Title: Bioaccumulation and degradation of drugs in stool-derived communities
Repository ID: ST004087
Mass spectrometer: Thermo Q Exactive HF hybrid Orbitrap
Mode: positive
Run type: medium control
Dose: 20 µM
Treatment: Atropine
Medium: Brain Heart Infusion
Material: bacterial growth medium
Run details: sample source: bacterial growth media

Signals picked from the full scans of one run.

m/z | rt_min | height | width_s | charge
104.1039 | 1.88 | 1.2e6 | 2 | -
487.2764 | 1.88 | 5.9e5 | 4 | -
267.1705 | 1.88 | 4.7e5 | 4 | -
248.1128 | 1.88 | 3.3e5 | 3 | -
181.0972 | 1.88 | 3.2e5 | 7 | -
231.1339 | 1.89 | 1.0e6 | 8 | -
86.0604 | 1.89 | 8.3e5 | 7 | -
111.0919 | 1.89 | 7.1e5 | 5 | -
219.1128 | 1.89 | 6.3e5 | 6 | -
198.1125 | 1.89 | 4.9e5 | 3 | -
413.2396 | 1.89 | 4.2e5 | 6 | -
328.1866 | 1.89 | 4.1e5 | 4 | -
158.1540 | 1.89 | 4.0e5 | 15 | -
136.0216 | 1.89 | 3.7e5 | 24 | -
307.1440 | 1.89 | 3.7e5 | 3 | -
90.0553 | 1.90 | 2.6e6 | 9 | -
378.2392 | 1.90 | 8.6e5 | 5 | -
310.2125 | 1.90 | 7.5e5 | 2 | -
220.1081 | 1.90 | 6.8e5 | 2 | -
244.2020 | 1.90 | 3.4e5 | 2 | -
176.0918 | 1.90 | 1.1e6 | 6 | -
264.1132 | 1.90 | 1.0e6 | 2 | -
261.1234 | 1.90 | 8.0e5 | 4 | -
489.3074 | 1.90 | 7.7e5 | 4 | -
293.1133 | 1.90 | 7.3e5 | 3 | -
457.3387 | 1.90 | 6.4e5 | 4 | -
325.1871 | 1.90 | 4.3e5 | 2 | -
129.0659 | 1.90 | 3.9e5 | 7 | -
505.2296 | 1.91 | 2.0e6 | 3 | 1
275.1027 | 1.91 | 1.1e6 | 3 | -
155.0815 | 1.91 | 9.0e5 | 3 | -
271.1438 | 1.91 | 8.5e5 | 3 | -
305.1496 | 1.91 | 7.0e5 | 4 | -
503.2531 | 1.91 | 4.3e5 | 3 | -
194.1176 | 1.91 | 4.1e5 | 4 | -
136.0757 | 1.91 | 3.5e5 | 5 | -
126.0775 | 1.91 | 3.4e5 | 3 | -
343.1290 | 1.91 | 3.4e5 | 3 | -
232.1194 | 1.91 | 3.2e5 | 8 | -
237.1597 | 1.92 | 1.5e6 | 4 | 1
182.0811 | 1.92 | 1.2e6 | 6 | -
542.2824 | 1.92 | 8.3e5 | 3 | 1
347.1965 | 1.92 | 7.5e5 | 3 | -
127.0867 | 1.92 | 7.3e5 | 3 | -
416.3230 | 1.92 | 7.3e5 | 4 | -
140.1070 | 1.92 | 6.9e5 | 3 | -
382.1834 | 1.92 | 6.3e5 | 3 | -
590.2841 | 1.92 | 6.2e5 | 3 | 1
586.3814 | 1.92 | 5.6e5 | 3 | 1
224.1281 | 1.92 | 5.0e5 | 5 | -
520.2401 | 1.92 | 5.0e5 | 3 | -
331.1976 | 1.92 | 4.3e5 | 5 | -
372.2246 | 1.92 | 4.1e5 | 4 | -
150.0774 | 1.92 | 3.2e5 | 3 | -
269.1860 | 1.92 | 3.9e6 | 6 | 1
232.1543 | 1.92 | 2.5e6 | 3 | -
507.2817 | 1.92 | 2.2e6 | 3 | 1
324.2029 | 1.92 | 1.8e6 | 4 | 1
264.1343 | 1.92 | 1.7e6 | 5 | 1
169.2571 | 1.92 | 1.5e6 | 2 | -
501.2711 | 1.92 | 8.8e5 | 2 | -
66.1159 | 1.92 | 8.4e5 | 2 | -
68.1299 | 1.92 | 8.2e5 | 3 | -
398.2399 | 1.92 | 8.1e5 | 5 | -
455.3229 | 1.92 | 7.7e5 | 7 | 1
568.2977 | 1.92 | 7.4e5 | 3 | -
399.2239 | 1.92 | 6.7e5 | 12 | -
196.1445 | 1.92 | 6.5e5 | 3 | -
266.1863 | 1.92 | 6.5e5 | 4 | -
110.0603 | 1.92 | 5.9e5 | 3 | -
113.0711 | 1.92 | 5.9e5 | 3 | -
141.0659 | 1.92 | 5.5e5 | 5 | -
581.3658 | 1.92 | 4.8e5 | 3 | -
84.1263 | 1.92 | 4.5e5 | 2 | -
431.2652 | 1.92 | 4.1e5 | 5 | -
180.1130 | 1.92 | 3.9e5 | 3 | -
120.0809 | 1.93 | 2.1e6 | 4 | -
324.0641 | 1.93 | 1.3e6 | 5 | 1
479.2116 | 1.93 | 1.2e6 | 3 | 1
165.1023 | 1.93 | 1.2e6 | 3 | -
329.0431 | 1.93 | 9.8e5 | 5 | -
203.0485 | 1.93 | 8.7e5 | 4 | -
275.1390 | 1.93 | 6.7e5 | 4 | -
370.0696 | 1.93 | 5.4e5 | 5 | -
511.1487 | 1.93 | 5.3e5 | 3 | 1
324.1289 | 1.93 | 5.2e5 | 5 | -
372.2127 | 1.93 | 5.0e5 | 4 | -
188.1393 | 1.93 | 5.0e5 | 2 | -
312.1300 | 1.93 | 4.7e5 | 3 | -
406.1972 | 1.93 | 4.4e5 | 3 | -
225.1598 | 1.93 | 4.4e5 | 8 | -
354.1659 | 1.93 | 4.2e5 | 5 | -
265.1180 | 1.93 | 3.6e5 | 7 | -
554.2133 | 1.93 | 3.6e5 | 2 | -
234.1335 | 1.93 | 3.3e5 | 5 | -
251.1005 | 1.93 | 3.2e5 | 5 | -
365.1820 | 1.94 | 3.9e6 | 3 | 1
190.1074 | 1.94 | 2.2e6 | 5 | 1
153.0407 | 1.94 | 2.0e6 | 2 | -
427.2187 | 1.94 | 2.0e6 | 3 | 1
134.0713 | 1.94 | 1.8e6 | 3 | -
270.1448 | 1.94 | 1.1e6 | 4 | -
230.1155 | 1.94 | 5.1e5 | 4 | -
239.1499 | 1.94 | 3.9e5 | 5 | -
222.1713 | 1.94 | 4.2e6 | 3 | 1
138.0914 | 1.94 | 4.1e6 | 3 | 1
205.0642 | 1.94 | 2.2e6 | 3 | -
128.1071 | 1.94 | 2.0e6 | 3 | -
479.2614 | 1.94 | 1.4e6 | 2 | -
475.2925 | 1.94 | 1.2e6 | 5 | 1
287.1712 | 1.94 | 1.1e6 | 3 | -
366.2018 | 1.94 | 9.1e5 | 2 | -
252.1472 | 1.94 | 8.3e5 | 3 | -
62.7869 | 1.94 | 8.2e5 | 3 | -
573.3038 | 1.94 | 8.2e5 | 2 | -
211.1077 | 1.94 | 6.3e5 | 5 | -
251.1349 | 1.94 | 5.8e5 | 2 | -
322.1870 | 1.94 | 5.0e5 | 2 | -
701.3868 | 1.94 | 4.9e5 | 3 | -
330.1810 | 1.94 | 4.8e5 | 3 | -
216.1231 | 1.94 | 4.2e5 | 2 | -
103.0545 | 1.94 | 3.9e5 | 5 | -
588.3755 | 1.94 | 3.8e5 | 3 | -
339.1663 | 1.94 | 3.5e5 | 5 | -
188.0706 | 1.94 | 3.4e5 | 4 | -
125.0710 | 1.95 | 4.2e6 | 4 | 1
303.1702 | 1.95 | 2.3e6 | 5 | 1
544.2402 | 1.95 | 2.2e6 | 3 | 1
392.2545 | 1.95 | 1.6e6 | 2 | 1
242.1862 | 1.95 | 1.4e6 | 2 | -
206.0846 | 1.95 | 1.4e6 | 3 | -
295.1288 | 1.95 | 1.1e6 | 3 | -
552.3756 | 1.95 | 1.1e6 | 7 | -
194.1288 | 1.95 | 8.0e5 | 3 | -
245.1283 | 1.95 | 7.1e5 | 3 | -
574.2862 | 1.95 | 6.6e5 | 2 | -
443.3233 | 1.95 | 6.5e5 | 4 | -
223.1442 | 1.95 | 6.4e5 | 5 | -
146.1288 | 1.95 | 6.0e5 | 3 | -
641.3289 | 1.95 | 5.6e5 | 4 | -
193.0972 | 1.95 | 5.3e5 | 4 | -
374.1824 | 1.95 | 4.7e5 | 2 | -
115.0868 | 1.95 | 4.4e5 | 4 | -
586.3597 | 1.95 | 4.3e5 | 2 | -
428.2501 | 1.95 | 4.1e5 | 3 | -
275.1600 | 1.95 | 4.0e5 | 10 | -
338.1826 | 1.95 | 3.9e5 | 4 | -
358.1973 | 1.95 | 3.7e5 | 8 | -
152.1182 | 1.95 | 3.5e5 | 2 | -
416.0538 | 1.95 | 3.3e5 | 2 | -
262.0974 | 1.96 | 1.7e6 | 2 | 1
221.1032 | 1.96 | 1.6e6 | 3 | -
604.3339 | 1.96 | 8.7e5 | 3 | 1
60.0579 | 1.96 | 6.7e5 | 9 | -
572.3657 | 1.96 | 6.6e5 | 2 | -
228.1343 | 1.96 | 4.0e5 | 5 | -
228.0977 | 1.96 | 3.3e5 | 2 | -
257.1496 | 1.96 | 3.3e5 | 8 | -
203.1026 | 1.97 | 2.6e6 | 5 | 1
172.1080 | 1.97 | 2.1e6 | 2 | -
239.1753 | 1.97 | 2.0e6 | 2 | 1
151.0866 | 1.97 | 1.1e6 | 3 | -
184.0967 | 1.97 | 6.7e5 | 2 | -
318.2176 | 1.97 | 6.3e5 | 2 | -
248.1395 | 1.97 | 6.0e5 | 5 | -
259.1036 | 1.97 | 6.0e5 | 2 | -
114.0551 | 1.97 | 5.3e5 | 7 | -
230.1862 | 1.97 | 5.2e5 | 3 | -
160.1332 | 1.97 | 4.6e5 | 4 | -
144.1019 | 1.97 | 4.6e5 | 10 | -
342.1811 | 1.97 | 4.3e5 | 3 | -
60.0643 | 1.97 | 2.1e6 | 9 | -
175.0866 | 1.97 | 2.0e6 | 2 | -
313.1546 | 1.97 | 1.4e6 | 4 | 1
117.1024 | 1.97 | 9.7e5 | 3 | -
283.1288 | 1.97 | 7.8e5 | 3 | -
84.0560 | 1.97 | 5.5e5 | 2 | -
150.0662 | 1.97 | 4.7e5 | 4 | -
208.1555 | 1.97 | 4.2e5 | 2 | -
225.0845 | 1.97 | 3.3e5 | 4 | -
211.1190 | 1.98 | 1.3e6 | 2 | -
177.1386 | 1.98 | 5.7e5 | 3 | -
390.1757 | 1.98 | 4.8e5 | 3 | -
75.0688 | 1.98 | 4.6e5 | 2 | -
512.2872 | 1.98 | 4.6e5 | 5 | 1
280.9955 | 1.98 | 4.1e5 | 6 | -
402.3074 | 1.99 | 2.0e6 | 3 | 1
554.3300 | 1.99 | 1.2e6 | 4 | 1
298.1145 | 1.99 | 9.7e5 | 3 | -
138.1026 | 1.99 | 9.0e5 | 3 | -
215.0485 | 1.99 | 8.8e5 | 6 | -
147.0552 | 1.99 | 7.5e5 | 2 | -
259.1441 | 1.99 | 4.2e5 | 5 | -
378.2285 | 1.99 | 4.0e5 | 4 | -
286.1549 | 1.99 | 3.5e5 | 2 | -
760.4233 | 1.99 | 3.4e5 | 2 | -
169.0971 | 1.99 | 3.8e6 | 2 | 1
264.1706 | 1.99 | 2.8e6 | 3 | 1
131.0947 | 1.99 | 2.6e6 | 3 | -
441.3070 | 1.99 | 2.4e6 | 5 | 1
109.0762 | 1.99 | 1.8e6 | 2 | -
299.1964 | 1.99 | 1.5e6 | 2 | 1
303.1337 | 1.99 | 1.2e6 | 2 | -
473.3446 | 1.99 | 1.0e6 | 2 | -
221.0920 | 1.99 | 8.4e5 | 5 | -
291.1162 | 1.99 | 6.5e5 | 2 | -
376.2101 | 1.99 | 5.9e5 | 2 | -
213.1597 | 1.99 | 5.0e5 | 7 | -
279.1595 | 1.99 | 4.9e5 | 6 | -
246.1334 | 1.99 | 4.8e5 | 4 | -
231.1449 | 1.99 | 4.4e5 | 2 | -
553.3788 | 1.99 | 4.2e5 | 7 | -
184.1445 | 1.99 | 3.5e5 | 3 | -
152.0818 | 1.99 | 3.5e5 | 4 | -
413.2031 | 1.99 | 3.2e5 | 5 | -
62.7869 | 2.00 | 2.9e6 | 2 | -
252.1473 | 2.00 | 2.8e6 | 3 | -
200.0917 | 2.00 | 2.1e6 | 4 | 1
62.7879 | 2.00 | 1.9e6 | 2 | -
186.0873 | 2.00 | 1.8e6 | 3 | -
594.3977 | 2.00 | 1.5e6 | 2 | 1
370.2085 | 2.00 | 1.4e6 | 3 | -
625.3668 | 2.00 | 1.1e6 | 2 | -
333.1810 | 2.00 | 8.8e5 | 3 | -
541.3354 | 2.00 | 4.7e5 | 2 | -
252.2697 | 2.00 | 4.5e5 | 2 | -
137.1414 | 2.00 | 4.3e5 | 2 | -
223.1553 | 2.00 | 4.1e5 | 2 | -
250.0385 | 2.00 | 4.0e5 | 2 | -
63.0377 | 2.00 | 3.9e5 | 2 | -
130.5145 | 2.00 | 3.7e5 | 3 | -
92.0372 | 2.00 | 3.6e5 | 9 | -
840.5257 | 2.00 | 3.3e5 | 2 | -
746.4196 | 2.01 | 4.2e6 | 2 | 1
169.0608 | 2.01 | 1.6e6 | 3 | -
100.0508 | 2.01 | 1.1e6 | 3 | -
273.1599 | 2.01 | 9.1e5 | 2 | -
626.3683 | 2.01 | 8.8e5 | 2 | -
351.0749 | 2.01 | 8.3e5 | 2 | -
273.1322 | 2.01 | 6.8e5 | 2 | -
110.0715 | 2.01 | 6.6e5 | 3 | -
219.1240 | 2.01 | 4.9e5 | 3 | -
124.0672 | 2.01 | 4.8e5 | 2 | -
550.1962 | 2.01 | 4.8e5 | 3 | -
81.0452 | 2.01 | 4.3e5 | 3 | -
124.0699 | 2.01 | 3.2e5 | 3 | -
518.2588 | 2.01 | 1.6e6 | 4 | 1
99.0556 | 2.01 | 8.2e5 | 4 | -
588.4330 | 2.01 | 6.9e5 | 2 | -
252.1696 | 2.01 | 6.8e5 | 4 | -
198.1601 | 2.01 | 4.9e5 | 3 | -
534.2322 | 2.01 | 4.9e5 | 4 | -
871.4931 | 2.01 | 4.6e5 | 4 | -
215.1027 | 2.01 | 4.2e5 | 4 | -
470.2613 | 2.01 | 3.6e5 | 8 | -
212.0740 | 2.01 | 3.5e5 | 15 | -
282.1335 | 2.01 | 3.4e5 | 4 | -
495.3291 | 2.01 | 3.2e5 | 2 | -
740.4556 | 2.02 | 3.4e6 | 2 | 1
200.1030 | 2.02 | 3.4e6 | 2 | -
247.1189 | 2.02 | 1.9e6 | 2 | -
239.1391 | 2.02 | 1.7e6 | 2 | -
362.1935 | 2.02 | 1.6e6 | 3 | -
627.3170 | 2.02 | 1.6e6 | 2 | 1
196.0969 | 2.02 | 1.6e6 | 2 | -
671.4131 | 2.02 | 1.2e6 | 2 | 1
310.1872 | 2.02 | 9.1e5 | 2 | -
429.3073 | 2.02 | 7.7e5 | 4 | -
572.3451 | 2.02 | 7.0e5 | 2 | -
217.1296 | 2.02 | 6.1e5 | 2 | -
116.1072 | 2.02 | 6.0e5 | 2 | -
221.1284 | 2.02 | 5.9e5 | 5 | -
285.1244 | 2.02 | 5.8e5 | 2 | -
85.0845 | 2.02 | 5.4e5 | 4 | -
390.2234 | 2.02 | 5.4e5 | 4 | -
283.1652 | 2.02 | 5.1e5 | 5 | -
271.1440 | 2.02 | 5.0e5 | 2 | -
837.5073 | 2.02 | 4.6e5 | 2 | -
199.1189 | 2.02 | 4.5e5 | 2 | -
148.1080 | 2.02 | 3.9e5 | 6 | -
612.3507 | 2.02 | 3.6e5 | 2 | -
281.1860 | 2.02 | 3.3e5 | 9 | -
419.2150 | 2.03 | 2.4e6 | 2 | -
101.0712 | 2.03 | 6.7e5 | 7 | -
207.1128 | 2.03 | 6.1e5 | 4 | -
120.0657 | 2.03 | 3.9e5 | 11 | -
607.3198 | 2.03 | 3.8e5 | 2 | -
223.0938 | 2.03 | 4.4e6 | 2 | -
489.3650 | 2.03 | 4.1e6 | 2 | 1
61.2958 | 2.03 | 1.7e6 | 3 | -
61.2968 | 2.03 | 1.3e6 | 3 | -
328.1658 | 2.03 | 1.2e6 | 2 | 1
163.1230 | 2.03 | 1.2e6 | 3 | -
246.1834 | 2.03 | 1.1e6 | 2 | -
584.3200 | 2.03 | 1.1e6 | 2 | -
561.3132 | 2.03 | 9.0e5 | 2 | -
366.2249 | 2.03 | 7.1e5 | 2 | -
345.1110 | 2.03 | 6.7e5 | 3 | -
717.4555 | 2.03 | 6.6e5 | 2 | -
267.1688 | 2.03 | 6.4e5 | 4 | -
692.3982 | 2.03 | 5.4e5 | 3 | -
259.1290 | 2.03 | 5.4e5 | 3 | -
289.2232 | 2.03 | 5.2e5 | 2 | -
165.1134 | 2.03 | 4.2e5 | 3 | -
453.2823 | 2.03 | 4.1e5 | 2 | -
314.1474 | 2.03 | 3.9e5 | 15 | -
241.1005 | 2.03 | 3.8e5 | 5 | -
152.0706 | 2.03 | 3.4e5 | 2 | -
303.2392 | 2.04 | 3.1e6 | 2 | 1
216.0980 | 2.04 | 2.4e6 | 5 | -
131.1180 | 2.04 | 2.2e6 | 4 | -
452.2506 | 2.04 | 2.1e6 | 5 | 1
374.1712 | 2.04 | 1.4e6 | 3 | 1
445.2446 | 2.04 | 1.1e6 | 5 | 2
287.1422 | 2.04 | 8.4e5 | 4 | -
644.4132 | 2.04 | 7.6e5 | 3 | 1
531.3288 | 2.04 | 6.7e5 | 2 | -
137.0710 | 2.04 | 5.7e5 | 2 | -
408.2491 | 2.04 | 5.4e5 | 6 | -
199.0714 | 2.04 | 5.3e5 | 4 | -
240.1019 | 2.04 | 5.2e5 | 3 | -
400.2919 | 2.04 | 4.7e5 | 4 | -
113.0478 | 2.04 | 4.6e5 | 2 | -
434.2766 | 2.04 | 4.2e5 | 8 | -
417.2498 | 2.04 | 3.6e5 | 3 | -
294.1815 | 2.04 | 3.5e5 | 5 | -
148.0605 | 2.04 | 3.5e5 | 7 | -
118.3172 | 2.04 | 3.2e5 | 2 | -
228.1707 | 2.05 | 1.5e6 | 2 | -
540.3756 | 2.05 | 9.5e5 | 3 | 1
327.2389 | 2.05 | 9.1e5 | 3 | -
348.1555 | 2.05 | 8.8e5 | 3 | -
496.3231 | 2.05 | 8.5e5 | 4 | 1
166.1339 | 2.05 | 8.0e5 | 4 | -
149.0234 | 2.05 | 7.1e5 | 89 | -
332.2081 | 2.05 | 6.7e5 | 3 | -
319.1851 | 2.05 | 6.5e5 | 2 | -
244.0969 | 2.05 | 6.3e5 | 2 | -
251.1658 | 2.05 | 4.3e5 | 2 | -
251.1139 | 2.05 | 4.0e5 | 4 | -
221.1396 | 2.05 | 3.9e5 | 2 | -
281.1697 | 2.05 | 3.9e5 | 2 | -
378.2389 | 2.05 | 3.1e6 | 3 | 1
60.0449 | 2.05 | 2.9e6 | 11 | -
401.2760 | 2.05 | 1.0e6 | 3 | 1
228.1230 | 2.05 | 4.3e5 | 3 | -
225.1598 | 2.05 | 3.8e5 | 2 | -
98.8298 | 2.05 | 3.4e5 | 4 | -
208.1082 | 2.05 | 3.3e5 | 3 | -
498.3287 | 2.06 | 1.9e6 | 2 | 1
249.0905 | 2.06 | 1.3e6 | 2 | -
303.1338 | 2.06 | 8.8e5 | 2 | -
392.1815 | 2.06 | 5.4e5 | 3 | -
158.0812 | 2.06 | 5.4e5 | 6 | -
126.0775 | 2.06 | 4.9e5 | 2 | -
523.3606 | 2.06 | 4.8e5 | 2 | -
268.1291 | 2.07 | 2.0e6 | 2 | 1
228.0979 | 2.07 | 5.2e5 | 2 | -
233.0591 | 2.07 | 5.2e5 | 5 | -
678.4189 | 2.07 | 4.2e5 | 3 | -
684.3713 | 2.07 | 4.0e5 | 2 | -
435.2600 | 2.07 | 4.0e5 | 4 | -
538.3598 | 2.07 | 3.7e5 | 5 | -
301.2484 | 2.07 | 3.7e5 | 2 | -
316.1866 | 2.07 | 3.4e5 | 4 | -
211.1441 | 2.08 | 2.9e6 | 2 | -
140.0706 | 2.08 | 2.6e6 | 3 | -
174.1237 | 2.08 | 1.5e6 | 3 | -
282.1924 | 2.08 | 1.2e6 | 2 | -
151.0866 | 2.08 | 1.1e6 | 3 | -
213.1234 | 2.08 | 1.1e6 | 4 | -
359.2079 | 2.08 | 9.3e5 | 2 | -
324.1454 | 2.08 | 4.6e5 | 2 | -
157.0971 | 2.08 | 4.2e5 | 4 | -
126.0663 | 2.08 | 3.8e5 | 2 | -
429.2345 | 2.08 | 3.8e5 | 7 | -
243.0798 | 2.08 | 3.7e5 | 3 | -
385.2082 | 2.08 | 3.4e5 | 13 | -
102.1280 | 2.08 | 3.4e6 | 9 | -
171.1128 | 2.08 | 2.8e6 | 3 | 1
113.0712 | 2.08 | 1.8e6 | 3 | -
60.0643 | 2.08 | 1.6e6 | 11 | -
210.1125 | 2.08 | 1.4e6 | 3 | -
155.1179 | 2.08 | 1.2e6 | 2 | -
239.0848 | 2.08 | 1.1e6 | 3 | -
232.1182 | 2.08 | 1.1e6 | 4 | -
238.1187 | 2.08 | 8.9e5 | 2 | -
532.3133 | 2.08 | 7.9e5 | 3 | -
106.0865 | 2.08 | 7.7e5 | 3 | -
414.2234 | 2.08 | 6.7e5 | 3 | -
154.1087 | 2.08 | 6.7e5 | 2 | -
273.1443 | 2.08 | 5.1e5 | 3 | -
172.1080 | 2.08 | 5.0e5 | 3 | -
126.0914 | 2.08 | 3.2e5 | 3 | -
314.0917 | 2.09 | 3.5e6 | 3 | 1
273.1267 | 2.09 | 2.3e6 | 3 | 1
377.1456 | 2.09 | 2.2e6 | 2 | 1
270.2176 | 2.09 | 7.6e5 | 2 | -
285.1552 | 2.09 | 5.0e5 | 2 | -
708.4293 | 2.09 | 4.5e5 | 3 | 1
